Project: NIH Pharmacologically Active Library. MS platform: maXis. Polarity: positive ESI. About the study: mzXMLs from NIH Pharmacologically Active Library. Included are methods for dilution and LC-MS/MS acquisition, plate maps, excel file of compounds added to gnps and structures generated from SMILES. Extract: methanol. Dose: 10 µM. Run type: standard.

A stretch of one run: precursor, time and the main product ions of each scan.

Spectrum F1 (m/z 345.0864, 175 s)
184.035 <1.00>
216.128 <0.20>
201.005 <0.20>
202.056 <0.20>
217.993 <0.19>
86.966 <0.17>
143.998 <0.16>
263.949 <0.16>
162.052 <0.16>
323.221 <0.16>
183.035 <0.15>
186.039 <0.15>
308.950 <0.14>
199.993 <0.13>
245.979 <0.13>
255.042 <0.13>
247.968 <0.12>
183.110 <0.12>
249.963 <0.12>
202.036 <0.11>
235.981 <0.10>
57.024 <0.09>
173.011 <0.07>
183.981 <0.06>

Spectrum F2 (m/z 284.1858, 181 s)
202.105 <1.00>
145.046 <0.56>
143.087 <0.31>
171.061 <0.21>
126.049 <0.19>
162.078 <0.18>
102.091 <0.17>
169.116 <0.17>
182.930 <0.16>
146.045 <0.16>
134.029 <0.15>
184.168 <0.15>
209.122 <0.15>
123.118 <0.14>
145.092 <0.14>
99.046 <0.14>
175.083 <0.13>
203.102 <0.13>
157.087 <0.13>
240.939 <0.13>
156.870 <0.12>
218.946 <0.12>
228.123 <0.11>
103.996 <0.05>

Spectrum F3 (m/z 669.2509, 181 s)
669.245 <1.00>
337.057 <0.88>
549.190 <0.65>
447.177 <0.57>
389.118 <0.44>
550.197 <0.43>
495.193 <0.41>
429.148 <0.40>
415.137 <0.35>
401.410 <0.34>
579.222 <0.34>
371.112 <0.32>
205.097 <0.30>
385.168 <0.30>
291.876 <0.29>
320.995 <0.29>
406.149 <0.29>
267.059 <0.29>
406.491 <0.29>
597.218 <0.28>
402.978 <0.28>
275.048 <0.27>
349.141 <0.27>
383.170 <0.27>
353.102 <0.26>
513.203 <0.26>
589.229 <0.26>
610.295 <0.26>

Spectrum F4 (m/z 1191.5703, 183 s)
607.272 <1.00>
608.274 <0.44>
604.248 <0.16>
605.247 <0.15>
607.153 <0.14>
995.981 <0.14>
831.188 <0.13>
428.676 <0.13>
531.241 <0.13>
559.735 <0.12>
604.747 <0.12>
605.021 <0.12>
609.277 <0.12>
591.239 <0.12>
467.220 <0.12>
374.019 <0.11>
481.657 <0.11>
964.061 <0.11>
959.252 <0.11>
1047.485 <0.11>
481.185 <0.11>
611.944 <0.11>
640.190 <0.10>
415.168 <0.10>
463.014 <0.10>
613.752 <0.10>
398.127 <0.10>
397.154 <0.09>

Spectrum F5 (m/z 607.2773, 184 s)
607.269 <1.00>
387.103 <0.13>
435.261 <0.13>
326.172 <0.12>
442.286 <0.11>
411.154 <0.10>
284.217 <0.09>
381.030 <0.09>
425.200 <0.09>
486.140 <0.08>
491.548 <0.08>
591.545 <0.08>
249.083 <0.08>
433.166 <0.08>
604.291 <0.08>
392.231 <0.08>
188.113 <0.07>
375.012 <0.07>
448.486 <0.07>
430.961 <0.07>
484.964 <0.07>
555.040 <0.07>
559.263 <0.07>
385.140 <0.07>
216.113 <0.06>
278.944 <0.06>
336.998 <0.06>
531.726 <0.06>

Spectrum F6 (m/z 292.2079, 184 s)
292.209 <1.00>
202.105 <0.54>
141.071 <0.53>
216.126 <0.51>
152.059 <0.50>
163.076 <0.50>
143.091 <0.48>
203.081 <0.48>
123.112 <0.44>
157.102 <0.43>
145.044 <0.41>
242.992 <0.41>
144.074 <0.40>
191.103 <0.39>
269.972 <0.37>
218.119 <0.36>
228.147 <0.36>
119.080 <0.35>
171.092 <0.35>
243.023 <0.35>
200.131 <0.34>
221.098 <0.34>
248.176 <0.34>
126.053 <0.33>
130.078 <0.33>
160.130 <0.33>
128.104 <0.32>
202.126 <0.32>

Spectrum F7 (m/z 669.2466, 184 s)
337.060 <1.00>
280.047 <0.19>
411.158 <0.13>
337.119 <0.12>
461.511 <0.12>
563.219 <0.12>
511.607 <0.10>
607.255 <0.10>
349.145 <0.10>
97.999 <0.10>
415.139 <0.10>
511.998 <0.10>
359.025 <0.10>
277.742 <0.09>
181.106 <0.08>
338.059 <0.08>
433.154 <0.08>
451.166 <0.08>
460.110 <0.08>
513.206 <0.08>
230.177 <0.08>
311.035 <0.07>
270.040 <0.07>
116.052 <0.07>
631.226 <0.07>
582.253 <0.07>
516.630 <0.06>
441.165 <0.06>

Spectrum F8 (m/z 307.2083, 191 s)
116.106 <1.00>
145.048 <0.88>
202.107 <0.65>
123.118 <0.46>
142.123 <0.42>
146.050 <0.33>
216.129 <0.32>
159.065 <0.28>
124.117 <0.25>
202.132 <0.20>
77.076 <0.19>
121.102 <0.18>
160.065 <0.18>
99.045 <0.18>
122.085 <0.18>
99.049 <0.17>
101.024 <0.17>
102.087 <0.17>
151.028 <0.17>
115.036 <0.16>
160.131 <0.16>
110.097 <0.15>
141.125 <0.15>
203.114 <0.15>
89.944 <0.15>
195.022 <0.15>
200.145 <0.15>
116.072 <0.14>

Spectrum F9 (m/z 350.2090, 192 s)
145.048 <1.00>
143.095 <0.88>
202.104 <0.70>
216.122 <0.56>
123.116 <0.42>
123.838 <0.38>
144.821 <0.37>
237.903 <0.35>
150.100 <0.34>
299.849 <0.33>
128.116 <0.31>
146.045 <0.28>
248.019 <0.28>
56.002 <0.27>
257.081 <0.27>
154.079 <0.27>
242.136 <0.27>
147.045 <0.26>
132.968 <0.25>
159.057 <0.24>
260.935 <0.24>
115.038 <0.23>
203.098 <0.23>
176.088 <0.22>
245.147 <0.22>
147.110 <0.21>
228.120 <0.21>
122.061 <0.20>

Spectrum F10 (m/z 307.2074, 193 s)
123.118 <1.00>
68.083 <0.60>
227.132 <0.56>
305.152 <0.46>
102.092 <0.45>
137.960 <0.45>
146.052 <0.45>
114.983 <0.44>
216.120 <0.43>
112.077 <0.42>
145.050 <0.42>
116.108 <0.41>
139.036 <0.41>
229.869 <0.41>
94.073 <0.40>
184.100 <0.40>
220.069 <0.40>
261.146 <0.40>
95.881 <0.39>
159.062 <0.39>
202.106 <0.38>
114.001 <0.36>
207.060 <0.36>
185.090 <0.33>
231.021 <0.30>
217.076 <0.29>
159.919 <0.23>

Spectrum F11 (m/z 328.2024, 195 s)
145.050 <1.00>
117.092 <0.54>
259.201 <0.49>
197.070 <0.47>
155.004 <0.46>
126.056 <0.40>
202.104 <0.40>
75.894 <0.38>
216.130 <0.37>
187.099 <0.36>
123.116 <0.35>
188.018 <0.34>
221.927 <0.34>
295.077 <0.34>
254.921 <0.32>
183.107 <0.31>
116.106 <0.29>
124.037 <0.29>
255.128 <0.29>
140.101 <0.27>
115.029 <0.27>
145.990 <0.27>
255.061 <0.27>
284.184 <0.27>
245.143 <0.24>
216.224 <0.14>
261.964 <0.09>
73.949 <0.04>

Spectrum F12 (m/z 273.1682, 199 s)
198.126 <1.00>
184.109 <0.86>
185.120 <0.74>
271.183 <0.73>
226.147 <0.65>
227.118 <0.65>
194.906 <0.53>
182.954 <0.52>
151.018 <0.48>
227.162 <0.47>
116.104 <0.44>
224.160 <0.43>
186.123 <0.41>
212.129 <0.40>
196.115 <0.36>
146.120 <0.32>
195.036 <0.32>
182.097 <0.31>
152.917 <0.31>
210.128 <0.30>
203.087 <0.28>
142.971 <0.26>
213.159 <0.26>
178.925 <0.25>
199.124 <0.25>
226.940 <0.25>
121.925 <0.24>
183.100 <0.22>

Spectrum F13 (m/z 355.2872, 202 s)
202.108 <1.00>
216.120 <0.64>
143.093 <0.36>
123.115 <0.32>
124.119 <0.31>
145.051 <0.30>
95.088 <0.27>
66.992 <0.26>
222.093 <0.23>
256.137 <0.22>
91.002 <0.21>
102.092 <0.21>
295.176 <0.20>
199.900 <0.20>
215.154 <0.19>
166.160 <0.19>
323.174 <0.19>
159.071 <0.18>
102.975 <0.18>
211.124 <0.18>
277.138 <0.17>
227.131 <0.17>
240.090 <0.17>
165.069 <0.16>
242.141 <0.16>
316.206 <0.16>
221.107 <0.16>
223.112 <0.15>

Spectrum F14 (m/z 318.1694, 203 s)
192.081 <1.00>
193.085 <0.93>
191.037 <0.41>
128.050 <0.40>
167.069 <0.38>
145.046 <0.37>
156.009 <0.37>
234.053 <0.36>
239.098 <0.34>
187.023 <0.34>
243.041 <0.33>
260.060 <0.31>
316.072 <0.30>
107.054 <0.29>
197.079 <0.27>
280.935 <0.24>
244.057 <0.24>
165.064 <0.23>
103.900 <0.22>
191.073 <0.22>
142.020 <0.21>
154.031 <0.21>
272.003 <0.21>
192.244 <0.19>
194.830 <0.13>
271.072 <0.11>
194.939 <0.08>

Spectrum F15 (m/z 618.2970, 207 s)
304.164 <1.00>
269.126 <0.27>
297.126 <0.20>
287.136 <0.19>
305.166 <0.17>
356.157 <0.16>
160.069 <0.15>
214.075 <0.14>
572.287 <0.14>
243.107 <0.14>
241.131 <0.14>
259.136 <0.12>
160.803 <0.11>
582.267 <0.11>
148.135 <0.11>
359.059 <0.11>
185.106 <0.10>
156.083 <0.10>
143.051 <0.10>
227.104 <0.10>
201.112 <0.09>
208.074 <0.09>
314.142 <0.09>
583.257 <0.09>
92.126 <0.09>
121.150 <0.09>
135.007 <0.09>
323.761 <0.09>

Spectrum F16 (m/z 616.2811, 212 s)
302.144 <1.00>
257.127 <0.97>
326.141 <0.86>
239.107 <0.66>
285.119 <0.64>
362.086 <0.63>
214.082 <0.62>
297.129 <0.60>
302.166 <0.58>
241.133 <0.57>
274.105 <0.57>
448.284 <0.56>
207.071 <0.53>
211.083 <0.53>
171.040 <0.51>
178.207 <0.51>
187.055 <0.51>
225.095 <0.51>
333.252 <0.51>
298.926 <0.50>
314.144 <0.50>
198.078 <0.49>
515.879 <0.49>
156.074 <0.48>
354.151 <0.48>
207.043 <0.46>
283.808 <0.46>
521.745 <0.46>

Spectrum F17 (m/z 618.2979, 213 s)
208.074 <1.00>
269.127 <0.74>
241.134 <0.67>
297.123 <0.57>
225.099 <0.46>
302.155 <0.42>
251.114 <0.40>
245.124 <0.40>
223.120 <0.36>
120.079 <0.33>
257.130 <0.32>
268.146 <0.31>
270.129 <0.30>
198.089 <0.26>
298.124 <0.26>
215.125 <0.22>
144.079 <0.21>
197.081 <0.21>
238.102 <0.21>
183.067 <0.20>
245.913 <0.20>
263.070 <0.20>
188.072 <0.19>
215.120 <0.19>
338.150 <0.19>
224.069 <0.19>
229.112 <0.19>
354.150 <0.19>

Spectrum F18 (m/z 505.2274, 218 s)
428.199 <1.00>
427.207 <0.64>
231.033 <0.45>
238.978 <0.42>
404.702 <0.40>
85.942 <0.36>
101.001 <0.36>
306.158 <0.35>
342.218 <0.33>
372.996 <0.33>
77.100 <0.32>
301.903 <0.32>
471.252 <0.32>
351.175 <0.31>
378.854 <0.31>
290.931 <0.30>
385.246 <0.29>
401.258 <0.29>
353.218 <0.27>
443.078 <0.26>
163.984 <0.26>
241.919 <0.26>
303.139 <0.26>
429.221 <0.26>
158.969 <0.25>
292.893 <0.24>
417.161 <0.24>
270.158 <0.23>

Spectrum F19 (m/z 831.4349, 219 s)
427.208 <1.00>
428.215 <0.55>
429.225 <0.30>
445.219 <0.24>
447.239 <0.24>
136.069 <0.20>
360.857 <0.19>
563.314 <0.19>
218.931 <0.18>
242.217 <0.18>
446.243 <0.18>
446.794 <0.17>
600.116 <0.17>
300.891 <0.16>
426.691 <0.16>
453.415 <0.16>
337.880 <0.16>
411.183 <0.16>
290.999 <0.15>
588.606 <0.15>
468.232 <0.14>
468.284 <0.14>
610.561 <0.14>
674.154 <0.14>
132.991 <0.14>
288.921 <0.14>
577.131 <0.14>
768.128 <0.14>

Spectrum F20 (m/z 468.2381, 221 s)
427.206 <1.00>
428.208 <0.40>
445.213 <0.25>
446.217 <0.24>
334.216 <0.13>
172.122 <0.13>
253.975 <0.12>
277.115 <0.12>
289.794 <0.11>
56.079 <0.11>
279.206 <0.11>
223.145 <0.11>
324.200 <0.11>
427.435 <0.11>
351.188 <0.10>
417.161 <0.10>
256.864 <0.09>
383.189 <0.09>
221.142 <0.09>
263.148 <0.09>
418.162 <0.09>
429.210 <0.09>
179.055 <0.08>
393.793 <0.08>
103.963 <0.08>
317.177 <0.08>
312.170 <0.08>
323.203 <0.08>

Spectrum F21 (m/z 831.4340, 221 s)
427.207 <1.00>
428.212 <0.55>
624.916 <0.27>
154.130 <0.20>
428.972 <0.20>
351.179 <0.20>
140.960 <0.19>
694.585 <0.19>
672.031 <0.18>
282.900 <0.18>
379.156 <0.18>
552.239 <0.18>
274.992 <0.18>
380.960 <0.17>
727.708 <0.17>
332.678 <0.16>
359.855 <0.16>
158.966 <0.16>
337.660 <0.15>
632.742 <0.15>
225.141 <0.15>
387.899 <0.14>
427.296 <0.14>
750.538 <0.14>
208.173 <0.14>
381.046 <0.14>
678.771 <0.14>
827.839 <0.14>

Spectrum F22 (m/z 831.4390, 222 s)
427.207 <1.00>
428.214 <0.54>
445.216 <0.42>
429.216 <0.25>
289.930 <0.18>
341.040 <0.15>
408.913 <0.14>
307.967 <0.13>
329.997 <0.13>
318.713 <0.13>
351.193 <0.13>
559.578 <0.13>
631.761 <0.12>
399.163 <0.12>
564.854 <0.12>
283.084 <0.11>
446.178 <0.11>
216.028 <0.11>
258.071 <0.11>
282.853 <0.11>
368.874 <0.11>
414.028 <0.10>
446.217 <0.10>
732.053 <0.10>
337.096 <0.10>
447.222 <0.10>
357.661 <0.09>
544.069 <0.09>

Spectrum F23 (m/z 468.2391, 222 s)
427.209 <1.00>
428.207 <0.21>
446.217 <0.12>
445.216 <0.12>
427.024 <0.10>
428.118 <0.10>
409.203 <0.09>
293.977 <0.09>
150.959 <0.09>
323.199 <0.08>
287.167 <0.08>
294.978 <0.08>
341.180 <0.08>
180.996 <0.08>
347.187 <0.07>
396.748 <0.07>
425.179 <0.07>
399.135 <0.07>
168.906 <0.07>
202.814 <0.07>
324.209 <0.07>
360.852 <0.07>
232.114 <0.06>
197.957 <0.06>
215.107 <0.06>
338.889 <0.06>
361.692 <0.06>
351.178 <0.05>

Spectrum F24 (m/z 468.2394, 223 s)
427.207 <1.00>
428.214 <0.36>
445.206 <0.13>
131.088 <0.10>
193.089 <0.10>
203.776 <0.10>
300.842 <0.10>
306.990 <0.10>
316.981 <0.10>
162.136 <0.09>
222.907 <0.09>
429.222 <0.09>
171.096 <0.09>
323.188 <0.09>
213.944 <0.09>
339.307 <0.08>
248.884 <0.08>
331.043 <0.08>
401.142 <0.08>
136.968 <0.08>
446.212 <0.08>
340.779 <0.08>
308.181 <0.07>
399.139 <0.07>
430.209 <0.07>
178.959 <0.06>
207.140 <0.06>
324.201 <0.06>

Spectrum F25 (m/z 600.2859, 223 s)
269.126 <1.00>
286.154 <0.99>
241.129 <0.72>
338.150 <0.47>
554.279 <0.47>
286.008 <0.43>
290.069 <0.40>
173.209 <0.38>
210.084 <0.38>
394.943 <0.35>
89.055 <0.34>
213.103 <0.34>
297.119 <0.34>
178.938 <0.32>
264.926 <0.32>
273.123 <0.32>
287.184 <0.32>
288.150 <0.30>
583.262 <0.30>
178.866 <0.29>
323.195 <0.29>
223.120 <0.28>
435.169 <0.28>
57.040 <0.27>
184.073 <0.27>
369.134 <0.27>
556.282 <0.27>
134.922 <0.26>

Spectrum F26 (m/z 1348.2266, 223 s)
427.203 <1.00>
428.207 <0.46>
944.009 <0.46>
445.206 <0.35>
443.179 <0.27>
944.975 <0.23>
658.028 <0.21>
914.728 <0.20>
826.487 <0.19>
939.844 <0.17>
843.887 <0.16>
192.780 <0.15>
454.877 <0.15>
750.891 <0.15>
1047.360 <0.15>
446.199 <0.14>
862.047 <0.14>
749.834 <0.14>
79.004 <0.13>
513.007 <0.13>
855.456 <0.13>
940.680 <0.13>
803.566 <0.12>
831.389 <0.12>
866.008 <0.12>
963.107 <0.12>
1225.189 <0.12>
859.997 <0.12>

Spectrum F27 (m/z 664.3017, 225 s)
256.099 <1.00>
297.121 <0.81>
244.096 <0.67>
248.132 <0.58>
259.131 <0.55>
228.098 <0.53>
300.131 <0.50>
276.128 <0.42>
427.224 <0.36>
245.125 <0.36>
202.084 <0.35>
212.074 <0.35>
255.112 <0.35>
257.088 <0.35>
399.154 <0.35>
230.075 <0.27>
315.130 <0.27>
314.142 <0.25>
188.067 <0.25>
242.108 <0.24>
232.214 <0.23>
58.079 <0.23>
200.072 <0.23>
241.103 <0.23>
322.169 <0.23>
330.121 <0.23>
187.092 <0.22>
242.081 <0.22>

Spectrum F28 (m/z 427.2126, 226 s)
427.207 <1.00>
115.053 <0.12>
156.126 <0.11>
210.093 <0.10>
412.709 <0.09>
276.800 <0.09>
158.894 <0.09>
253.110 <0.09>
209.113 <0.09>
355.977 <0.09>
170.099 <0.08>
260.166 <0.08>
341.305 <0.08>
359.244 <0.07>
369.196 <0.07>
280.178 <0.07>
385.953 <0.07>
323.228 <0.07>
380.673 <0.07>
421.387 <0.07>
202.104 <0.06>
241.093 <0.06>
425.257 <0.06>
223.061 <0.06>
414.073 <0.06>
372.147 <0.06>
410.916 <0.05>
412.495 <0.05>

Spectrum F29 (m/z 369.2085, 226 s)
143.087 <1.00>
105.068 <0.56>
235.138 <0.50>
195.107 <0.43>
157.098 <0.42>
296.087 <0.39>
129.064 <0.38>
135.078 <0.38>
139.054 <0.37>
123.121 <0.36>
189.130 <0.36>
351.188 <0.36>
191.087 <0.35>
234.132 <0.35>
155.073 <0.34>
159.114 <0.34>
177.079 <0.34>
201.124 <0.34>
125.057 <0.33>
147.079 <0.33>
186.136 <0.33>
211.153 <0.32>
141.071 <0.32>
241.117 <0.32>
290.150 <0.32>
120.083 <0.31>
128.062 <0.31>
142.077 <0.31>

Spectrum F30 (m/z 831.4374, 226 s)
427.208 <1.00>
428.210 <0.32>
445.218 <0.18>
446.224 <0.06>
429.211 <0.05>

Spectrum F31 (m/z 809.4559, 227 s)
323.198 <1.00>
351.194 <0.89>
341.209 <0.80>
369.204 <0.69>
359.219 <0.67>
153.053 <0.50>
324.206 <0.49>
325.213 <0.38>
342.220 <0.30>
187.147 <0.30>
352.202 <0.29>
155.067 <0.28>
333.182 <0.27>
427.207 <0.24>
145.102 <0.23>
405.220 <0.23>
387.217 <0.23>
153.088 <0.23>
277.195 <0.21>
189.127 <0.20>
195.122 <0.19>
125.057 <0.18>
171.114 <0.17>
252.133 <0.16>
287.178 <0.16>
388.216 <0.15>
171.076 <0.15>
204.846 <0.15>

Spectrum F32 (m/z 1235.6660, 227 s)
427.207 <1.00>
428.210 <0.25>
445.215 <0.12>
831.432 <0.09>
446.221 <0.09>
429.213 <0.07>
833.426 <0.05>
832.445 <0.04>
832.430 <0.03>

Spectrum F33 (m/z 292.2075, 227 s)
91.052 <1.00>
120.080 <0.68>
210.089 <0.58>
171.114 <0.49>
200.147 <0.45>
245.127 <0.37>
110.097 <0.33>
156.093 <0.32>
98.058 <0.30>
139.047 <0.30>
275.173 <0.30>
152.939 <0.29>
145.094 <0.28>
153.065 <0.28>
195.115 <0.28>
131.045 <0.27>
223.076 <0.27>
103.054 <0.27>
168.085 <0.27>
200.074 <0.27>
91.075 <0.26>
183.989 <0.26>
194.097 <0.26>
201.075 <0.26>
147.985 <0.25>
157.104 <0.25>
196.116 <0.25>
221.041 <0.25>

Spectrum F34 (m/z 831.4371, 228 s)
427.208 <1.00>
428.212 <0.53>
287.160 <0.33>
446.085 <0.31>
266.175 <0.30>
433.878 <0.29>
350.064 <0.28>
107.962 <0.28>
338.109 <0.27>
349.840 <0.27>
714.931 <0.27>
316.868 <0.27>
728.126 <0.26>
323.197 <0.25>
543.809 <0.25>
171.060 <0.25>
210.956 <0.24>
335.180 <0.24>
207.839 <0.23>
518.970 <0.23>
337.114 <0.22>
592.745 <0.22>
286.908 <0.22>
508.218 <0.22>
781.077 <0.22>
471.976 <0.21>
445.215 <0.20>
780.682 <0.20>

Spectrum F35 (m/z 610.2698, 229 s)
337.115 <1.00>
338.123 <0.85>
338.147 <0.72>
309.116 <0.55>
382.151 <0.50>
310.137 <0.31>
273.828 <0.30>
252.895 <0.27>
284.133 <0.27>
264.182 <0.26>
451.708 <0.25>
339.131 <0.25>
179.114 <0.24>
297.141 <0.24>
429.466 <0.24>
452.850 <0.24>
582.301 <0.24>
169.044 <0.23>
212.056 <0.23>
314.912 <0.23>
411.663 <0.23>
209.110 <0.22>
341.386 <0.22>
477.759 <0.22>
464.788 <0.20>
300.073 <0.20>
383.146 <0.20>
267.104 <0.19>

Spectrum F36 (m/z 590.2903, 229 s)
274.153 <1.00>
257.124 <0.40>
214.085 <0.38>
275.155 <0.30>
172.073 <0.26>
127.086 <0.18>
258.131 <0.18>
326.148 <0.17>
215.121 <0.16>
588.278 <0.14>
229.128 <0.12>
215.088 <0.10>
156.081 <0.10>
206.068 <0.09>
297.125 <0.09>
170.097 <0.09>
186.090 <0.08>
201.099 <0.07>
216.088 <0.07>
173.075 <0.06>
542.278 <0.06>
570.272 <0.06>
160.071 <0.06>
158.053 <0.06>
232.126 <0.06>
145.147 <0.06>
272.176 <0.06>
298.153 <0.05>

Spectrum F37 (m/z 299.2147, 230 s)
185.117 <1.00>
196.108 <0.50>
198.132 <0.46>
184.122 <0.29>
251.110 <0.27>
165.978 <0.27>
158.094 <0.24>
183.102 <0.24>
154.969 <0.24>
194.092 <0.24>
235.062 <0.23>
272.151 <0.23>
209.798 <0.22>
112.919 <0.21>
184.100 <0.21>
116.108 <0.21>
199.127 <0.20>
226.167 <0.20>
212.137 <0.19>
253.871 <0.18>
212.102 <0.18>
289.033 <0.18>
255.185 <0.17>
238.907 <0.17>
250.864 <0.16>
139.139 <0.15>
287.269 <0.14>
145.085 <0.12>

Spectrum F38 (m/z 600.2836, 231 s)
245.132 <1.00>
320.136 <0.82>
208.095 <0.76>
223.113 <0.53>
222.117 <0.49>
536.265 <0.47>
488.117 <0.46>
564.278 <0.43>
269.135 <0.42>
564.245 <0.42>
284.181 <0.41>
251.105 <0.40>
224.088 <0.39>
341.217 <0.39>
344.793 <0.39>
264.143 <0.38>
277.092 <0.38>
207.094 <0.37>
298.245 <0.37>
399.160 <0.35>
253.129 <0.34>
225.132 <0.33>
292.143 <0.33>
225.049 <0.31>
45.953 <0.31>
243.147 <0.31>
268.137 <0.31>
215.113 <0.28>

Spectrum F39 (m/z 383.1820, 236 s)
185.052 <1.00>
270.162 <0.98>
280.969 <0.96>
288.996 <0.89>
145.051 <0.74>
326.385 <0.74>
185.114 <0.72>
329.069 <0.69>
151.001 <0.67>
167.003 <0.65>
288.884 <0.65>
223.091 <0.63>
233.907 <0.61>
159.032 <0.57>
171.019 <0.56>
304.930 <0.56>
184.111 <0.48>
177.116 <0.46>
270.302 <0.13>
309.265 <0.09>

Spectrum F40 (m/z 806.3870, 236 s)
337.113 <1.00>
606.269 <0.57>
292.138 <0.53>
607.274 <0.49>
262.035 <0.36>
383.139 <0.30>
310.129 <0.29>
309.122 <0.25>
391.100 <0.25>
608.256 <0.25>
338.122 <0.24>
606.339 <0.24>
100.965 <0.23>
285.082 <0.22>
379.827 <0.21>
131.990 <0.20>
258.065 <0.20>
270.152 <0.20>
401.051 <0.20>
311.696 <0.20>
521.832 <0.20>
334.135 <0.19>
337.678 <0.19>
623.912 <0.19>
382.133 <0.18>
350.854 <0.18>
639.319 <0.18>
279.915 <0.17>

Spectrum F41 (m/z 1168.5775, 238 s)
584.285 <1.00>
270.158 <0.89>
253.133 <0.84>
585.285 <0.37>
566.271 <0.36>
567.278 <0.24>
271.163 <0.21>
297.120 <0.18>
538.281 <0.16>
322.153 <0.15>
225.136 <0.14>
294.157 <0.13>
254.136 <0.12>
586.299 <0.10>
587.305 <0.07>
295.156 <0.06>
226.142 <0.06>
974.433 <0.06>
168.160 <0.05>
227.748 <0.05>
102.943 <0.05>
237.132 <0.04>
49.019 <0.04>
187.031 <0.04>
475.283 <0.04>
255.141 <0.04>
265.195 <0.04>
241.127 <0.04>

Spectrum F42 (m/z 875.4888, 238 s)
292.203 <1.00>
253.131 <0.33>
270.154 <0.30>
293.206 <0.28>
566.272 <0.20>
584.282 <0.17>
337.114 <0.12>
292.132 <0.12>
606.259 <0.12>
297.124 <0.11>
567.276 <0.11>
271.160 <0.10>
64.972 <0.09>
130.113 <0.08>
586.302 <0.08>
141.068 <0.08>
207.112 <0.08>
154.905 <0.08>
309.104 <0.07>
270.185 <0.07>
272.164 <0.07>
154.066 <0.07>
294.202 <0.07>
206.070 <0.07>
287.755 <0.07>
292.725 <0.07>
293.162 <0.07>
210.096 <0.07>

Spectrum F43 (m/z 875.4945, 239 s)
292.202 <1.00>
293.209 <0.37>
270.165 <0.30>
607.300 <0.28>
294.151 <0.23>
270.142 <0.21>
292.144 <0.20>
584.299 <0.19>
267.108 <0.17>
337.121 <0.17>
382.150 <0.17>
310.117 <0.17>
265.215 <0.16>
622.715 <0.16>
462.877 <0.16>
649.267 <0.16>
644.538 <0.15>
338.128 <0.15>
585.301 <0.15>
291.845 <0.14>
288.086 <0.14>
253.123 <0.13>
445.818 <0.13>
277.172 <0.12>
873.465 <0.12>
468.129 <0.11>
727.806 <0.11>
675.948 <0.10>

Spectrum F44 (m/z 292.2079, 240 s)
292.204 <1.00>
91.054 <0.40>
200.150 <0.08>
141.065 <0.07>
92.057 <0.06>
120.080 <0.05>
211.095 <0.05>
103.054 <0.04>
145.097 <0.04>
170.092 <0.04>
154.067 <0.04>
131.044 <0.03>
110.094 <0.03>
210.091 <0.03>
246.136 <0.03>
133.033 <0.03>
98.912 <0.03>
197.100 <0.03>
192.095 <0.03>
121.085 <0.03>
155.069 <0.03>
128.899 <0.03>
151.155 <0.03>
161.107 <0.03>
179.088 <0.03>
270.161 <0.03>
168.023 <0.03>
231.787 <0.03>

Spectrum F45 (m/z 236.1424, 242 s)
142.124 <1.00>
98.029 <0.36>
137.046 <0.32>
138.003 <0.32>
116.924 <0.28>
207.100 <0.27>
136.048 <0.24>
158.082 <0.24>
124.113 <0.22>
161.076 <0.21>
201.849 <0.19>
208.115 <0.18>
101.950 <0.18>
150.957 <0.17>
175.051 <0.16>
198.930 <0.16>
143.123 <0.16>
151.020 <0.16>
149.024 <0.15>
144.185 <0.14>
149.892 <0.12>
150.976 <0.09>
192.968 <0.05>

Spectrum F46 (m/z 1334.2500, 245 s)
413.225 <1.00>
943.975 <1.00>
431.242 <0.84>
175.032 <0.30>
944.984 <0.24>
413.421 <0.22>
415.228 <0.21>
189.119 <0.20>
220.935 <0.20>
921.677 <0.20>
442.177 <0.19>
775.825 <0.18>
882.653 <0.18>
983.531 <0.17>
413.919 <0.17>
1137.415 <0.17>
241.969 <0.16>
407.261 <0.16>
414.233 <0.16>
676.243 <0.16>
897.009 <0.16>
287.893 <0.16>
1264.452 <0.15>
431.130 <0.15>
1216.115 <0.15>
945.993 <0.14>
432.255 <0.13>
958.727 <0.13>

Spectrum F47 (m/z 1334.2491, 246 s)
413.225 <1.00>
414.232 <0.63>
943.992 <0.59>
944.996 <0.39>
432.251 <0.38>
431.242 <0.30>
1131.172 <0.29>
1035.138 <0.27>
677.650 <0.23>
739.779 <0.22>
939.667 <0.21>
944.108 <0.21>
433.253 <0.19>
495.208 <0.19>
902.040 <0.19>
354.255 <0.18>
943.136 <0.18>
256.121 <0.18>
541.357 <0.18>
943.460 <0.18>
415.243 <0.17>
1069.649 <0.16>
352.948 <0.16>
1067.964 <0.16>
409.960 <0.15>
803.622 <0.15>
945.864 <0.15>
945.999 <0.15>

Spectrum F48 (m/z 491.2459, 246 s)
413.226 <1.00>
414.226 <0.35>
288.109 <0.28>
154.093 <0.26>
430.837 <0.26>
431.239 <0.25>
394.828 <0.24>
489.357 <0.24>
110.065 <0.23>
491.243 <0.23>
378.206 <0.22>
375.151 <0.22>
376.799 <0.21>
489.308 <0.21>
204.877 <0.21>
313.208 <0.20>
420.109 <0.20>
354.903 <0.20>
355.038 <0.20>
432.232 <0.20>
207.108 <0.19>
370.891 <0.18>
159.117 <0.17>
345.180 <0.17>
186.919 <0.17>
296.206 <0.15>
310.937 <0.15>
236.207 <0.13>

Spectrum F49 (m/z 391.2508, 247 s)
337.209 <1.00>
125.059 <0.80>
227.146 <0.41>
199.138 <0.37>
355.221 <0.32>
250.153 <0.26>
157.060 <0.24>
157.098 <0.24>
255.144 <0.24>
129.067 <0.24>
128.075 <0.23>
160.209 <0.23>
181.098 <0.23>
221.139 <0.23>
142.079 <0.22>
155.103 <0.22>
291.204 <0.22>
91.086 <0.22>
102.953 <0.22>
237.136 <0.22>
107.081 <0.21>
151.071 <0.21>
185.038 <0.21>
203.106 <0.21>
121.100 <0.21>
141.075 <0.21>
161.134 <0.21>
165.120 <0.21>

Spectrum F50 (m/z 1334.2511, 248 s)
413.231 <1.00>
943.981 <0.77>
944.000 <0.43>
174.120 <0.31>
1012.207 <0.29>
313.191 <0.26>
826.488 <0.25>
431.244 <0.24>
856.738 <0.24>
472.868 <0.23>
944.979 <0.23>
309.738 <0.22>
414.284 <0.22>
412.750 <0.22>
979.628 <0.22>
329.210 <0.20>
165.929 <0.20>
597.816 <0.19>
708.777 <0.19>
414.245 <0.18>
945.992 <0.18>
431.188 <0.17>
636.026 <0.16>
184.165 <0.16>
727.649 <0.16>
467.280 <0.15>
866.448 <0.15>
945.938 <0.15>

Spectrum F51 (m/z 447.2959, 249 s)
447.291 <1.00>
183.072 <0.34>
212.848 <0.33>
286.844 <0.28>
198.950 <0.27>
255.077 <0.25>
209.810 <0.23>
146.997 <0.23>
199.962 <0.23>
266.887 <0.22>
445.200 <0.22>
330.993 <0.21>
337.214 <0.21>
422.516 <0.21>
190.026 <0.19>
438.310 <0.19>
331.181 <0.18>
252.066 <0.17>
393.908 <0.17>
308.880 <0.16>
319.204 <0.16>
171.107 <0.15>
377.267 <0.13>
445.120 <0.08>
439.665 <0.06>
444.692 <0.05>
445.506 <0.04>
